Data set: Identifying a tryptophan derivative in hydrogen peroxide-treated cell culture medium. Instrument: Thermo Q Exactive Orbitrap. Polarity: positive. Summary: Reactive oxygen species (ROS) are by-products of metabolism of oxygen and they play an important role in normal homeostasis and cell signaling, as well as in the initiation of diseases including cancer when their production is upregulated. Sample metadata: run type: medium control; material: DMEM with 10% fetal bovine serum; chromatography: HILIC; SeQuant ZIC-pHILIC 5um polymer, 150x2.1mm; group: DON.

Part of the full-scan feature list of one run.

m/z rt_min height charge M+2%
132.0767 11.96 1.6e5 - -
216.0138 11.96 1.0e5 - -
276.1182 11.96 7.5e4 - -
248.1597 11.96 6.1e4 - -
112.0509 11.96 6.0e4 - -
298.0516 11.96 5.1e4 - -
312.0014 11.96 4.9e4 - -
125.0761 11.96 4.6e4 - -
159.0762 11.98 1.8e5 - -
205.0814 11.98 1.6e5 - -
625.1142 11.98 1.6e5 1 -
290.0194 11.98 1.4e5 - -
206.0783 11.98 1.3e5 - -
204.0860 11.98 1.3e5 - -
230.1856 11.98 9.3e4 - -
324.0582 11.98 8.4e4 - -
358.1210 11.98 4.8e4 - -
113.0712 11.98 4.4e4 - -
326.0393 11.98 4.3e4 - -
336.1390 11.98 4.2e4 - -
245.1124 12.00 3.9e5 1 16
400.1404 12.00 2.1e5 - -
246.1094 12.00 1.6e5 - -
630.0697 12.00 7.9e4 1 -
185.1136 12.00 6.7e4 - -
184.1193 12.04 4.2e5 1 -
184.0286 12.04 3.9e5 - -
615.1534 12.04 9.2e4 - -
260.0521 12.04 6.2e4 - -
360.1489 12.07 3.6e5 1 -
246.1553 12.07 2.2e5 1 -
161.1282 12.11 1.0e5 - -
147.1127 12.11 4.3e4 - -
118.0864 12.13 2.1e5 - -
162.9842 12.13 8.4e4 - -
381.0783 12.13 6.4e4 - -
191.0658 12.13 5.2e4 - -
178.0584 12.13 4.9e4 - -
276.1657 12.13 4.6e4 - -
150.0340 12.16 1.3e5 - -
214.0138 12.16 1.1e5 - -
156.0416 12.16 1.0e5 - -
165.0498 12.16 7.5e4 - -
100.0220 12.16 6.4e4 - -
139.0500 12.16 5.2e4 - -
218.1494 12.18 2.6e5 1 -
164.9812 12.20 4.4e4 - -
156.5925 12.20 4.0e4 - -
235.9956 12.23 4.2e4 - -
156.1124 12.27 1.1e5 - -
165.1267 12.27 8.2e4 - -
232.0938 12.30 6.2e4 - -
231.0969 12.32 3.8e5 1 5
122.0065 12.32 9.0e4 - -
128.9536 12.37 2.2e5 - -
275.1705 12.37 7.1e4 - -
137.9838 12.37 6.7e4 - -
428.0358 12.37 5.4e4 - -
120.9725 12.37 4.4e4 - -
141.0508 12.39 1.9e5 1 11
114.1280 12.39 5.1e4 - -
282.1175 12.39 4.6e4 - -
106.1068 12.39 4.0e4 - -
190.9921 12.43 4.7e4 - -
88.0763 12.50 3.4e5 - -
125.0380 12.50 1.4e5 - -
124.0413 12.50 1.1e5 - -
106.1061 12.50 5.2e4 - -
262.1501 12.52 1.2e5 - -
97.0290 12.52 6.2e4 - -
338.0754 12.55 2.5e5 1 -
106.0670 12.55 4.4e4 - -
284.9940 12.55 4.4e4 - -
160.1078 12.55 4.3e4 - -
285.0201 12.57 4.2e4 - -
263.0122 12.59 3.5e5 1 7
142.0263 12.59 3.5e5 - -
267.0193 12.59 2.7e5 - -
203.2225 12.59 1.9e5 1 -
249.0445 12.59 1.7e5 - -
164.0081 12.59 6.6e4 - -
271.0263 12.59 4.4e4 - -
289.1608 12.59 4.2e4 - -
250.0502 12.62 1.8e5 1 6
357.0545 12.62 1.6e5 - -
320.2169 12.62 8.0e4 1 -
406.1883 12.62 5.8e4 2 -
301.2225 12.62 5.1e4 - -
194.1018 12.62 4.7e4 - -
146.1651 12.62 4.3e4 - -
293.0833 12.66 2.2e5 1 -
104.0878 12.66 1.3e5 - -
331.1465 12.66 1.3e5 1 -
303.1766 12.66 4.5e4 - -
144.1130 12.69 6.5e4 - -
261.1549 12.69 4.7e4 - -
283.0179 12.69 4.4e4 - -
104.1264 12.71 3.2e5 - -
317.1788 12.71 1.0e5 - -
102.1031 12.71 9.2e4 - -
291.1540 12.71 7.7e4 - -
275.1703 12.71 6.7e4 - -
74.1085 12.71 6.7e4 - -
204.1336 12.71 6.6e4 - -
124.0413 12.73 1.0e5 - -
104.0892 12.73 8.0e4 - -
74.0853 12.73 5.4e4 - -
290.1448 12.75 7.1e4 - -
295.1490 12.78 3.5e5 1 -
279.6851 12.78 7.4e4 2 -
74.1088 12.78 4.8e4 - -
217.9494 12.78 4.7e4 - -
232.1396 12.82 1.6e5 - -
304.1605 12.82 4.4e4 - -
403.0829 12.82 4.2e4 - -
332.0941 12.84 1.4e5 - -
333.0912 12.84 1.2e5 - -
201.9719 12.84 4.6e4 - -
148.0600 12.86 2.2e5 - -
276.1543 12.86 6.3e4 - -
139.0500 12.86 5.8e4 - -
261.0360 12.86 4.8e4 - -
104.1647 12.88 1.8e5 - -
149.0571 12.88 1.2e5 - -
184.1177 12.88 9.1e4 - -
254.9378 12.91 6.7e4 - -
293.0986 12.91 5.9e4 - -
380.8568 12.91 4.7e4 - -
127.0727 12.91 4.0e4 - -
218.1240 12.93 9.5e4 - -
292.1016 12.93 7.3e4 - -
300.9825 12.93 6.1e4 - -
262.9060 12.93 5.2e4 - -
240.9241 12.93 4.9e4 - -
455.0888 12.93 4.4e4 - -
522.2013 12.93 4.4e4 - -
273.0360 12.93 4.1e4 - -
105.0906 12.95 9.8e4 - -
340.0269 12.95 6.0e4 - -
357.9326 12.95 3.9e4 - -
278.9087 13.00 5.6e4 - -
380.1903 13.00 4.7e4 - -
554.0770 13.00 4.3e4 - -
178.0165 13.00 4.2e4 - -
184.1189 13.02 1.1e5 - -
139.0500 13.02 6.8e4 - -
190.1180 13.02 4.5e4 - -
103.8135 13.02 4.4e4 - -
338.3405 13.02 4.2e4 - -
104.4019 13.02 4.1e4 - -
105.1042 13.04 3.6e5 - -
301.1070 13.04 1.3e5 - -
205.0812 13.04 9.7e4 - -
296.0967 13.04 7.3e4 - -
125.0759 13.04 4.0e4 - -
247.1028 13.06 8.9e4 - -
419.3143 13.06 6.8e4 - -
484.1153 13.06 5.0e4 - -
297.0938 13.06 4.4e4 - -
467.1874 13.06 4.2e4 - -
485.1119 13.06 4.1e4 - -
585.0850 13.09 2.3e5 1 -
244.0658 13.09 9.0e4 - -
268.1018 13.09 8.0e4 - -
301.0159 13.09 6.8e4 - -
567.0613 13.09 6.2e4 - -
301.0696 13.09 5.8e4 - -
398.9929 13.09 4.0e4 - -
184.1171 13.11 1.1e5 - -
212.1491 13.11 9.4e4 - -
198.0966 13.13 4.2e5 1 -
383.1149 13.13 1.3e5 1 -
184.0271 13.13 1.2e5 - -
212.0379 13.13 1.1e5 - -
104.1843 13.13 6.1e4 - -
228.1951 13.13 4.5e4 - -
611.0249 13.13 4.2e4 - -
182.0807 13.13 4.0e4 - -
405.0083 13.15 4.9e5 1 -
422.0348 13.15 2.9e5 - -
589.0429 13.15 1.7e5 1 -
406.0049 13.15 1.2e5 - -
665.0375 13.15 6.7e4 - -
259.1126 13.15 6.2e4 - -
194.0839 13.15 6.1e4 - -
116.1072 13.15 5.2e4 - -
260.0433 13.15 4.4e4 - -
400.2431 13.15 3.9e4 - -
244.0783 13.18 2.8e5 1 -
399.0644 13.18 7.6e4 - -
423.0313 13.18 5.4e4 - -
212.1513 13.20 9.6e4 - -
398.0675 13.20 9.5e4 - -
184.0284 13.20 9.1e4 - -
104.0714 13.26 3.2e5 - -
184.0271 13.26 6.5e4 - -
256.9268 13.26 6.3e4 - -
192.0626 13.26 5.0e4 - -
291.1289 13.28 1.4e5 - -
124.0411 13.28 7.2e4 - -
